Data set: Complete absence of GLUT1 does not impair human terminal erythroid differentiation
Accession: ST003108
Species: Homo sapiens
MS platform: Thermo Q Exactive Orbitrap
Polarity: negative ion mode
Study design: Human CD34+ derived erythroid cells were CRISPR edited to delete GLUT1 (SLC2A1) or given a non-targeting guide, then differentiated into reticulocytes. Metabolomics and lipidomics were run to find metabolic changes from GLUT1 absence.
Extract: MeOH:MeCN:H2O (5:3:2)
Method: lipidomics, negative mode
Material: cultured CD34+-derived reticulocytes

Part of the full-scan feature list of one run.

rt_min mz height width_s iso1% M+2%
0.72 198.1128 2.6e4 62 - -
0.72 191.0819 2.6e4 39 - -
0.72 219.1245 2.3e4 37 - -
0.72 177.0773 2.2e4 36 - -
0.72 232.1089 2.2e4 35 - -
0.72 238.1557 2.2e4 27 - -
0.72 155.1066 2.2e4 61 - -
0.72 275.1513 2.2e4 33 - -
0.72 131.0602 2.1e4 52 - -
0.72 145.0508 2.1e4 36 - -
0.72 174.1127 2.1e4 60 - -
0.72 383.0993 2.1e4 2 - -
0.72 260.1404 2.1e4 23 - -
0.72 140.0817 2.0e4 54 - -
0.72 968.1938 1.9e4 57 - -
0.72 246.1247 1.9e4 44 - -
0.72 176.0919 1.7e4 8 - -
0.72 266.1511 1.7e4 44 - -
0.72 253.1555 1.7e4 19 - -
0.72 177.0660 1.6e4 27 - -
0.72 611.1442 1.6e4 17 - -
0.72 237.1353 1.5e4 24 - -
0.72 287.1512 1.5e4 22 - -
0.72 170.0925 1.5e4 23 - -
0.72 270.2520 1.3e4 5 - -
0.73 137.0708 1.3e5 77 - -
0.73 127.0864 9.7e4 47 - -
0.73 181.0974 7.1e4 81 - -
0.73 151.0865 6.7e4 54 - -
0.73 207.1133 4.9e4 81 - -
0.73 161.8930 4.8e4 41 - -
0.73 162.0662 3.8e4 45 - -
0.73 182.0814 3.7e4 65 - -
0.73 221.1290 3.6e4 64 - -
0.73 174.0663 2.9e4 22 - -
0.73 213.1240 2.6e4 37 - -
0.73 168.1132 2.4e4 35 - -
0.73 286.1213 2.3e4 4 - -
0.73 223.1085 2.0e4 52 - -
0.73 189.0773 2.0e4 37 - -
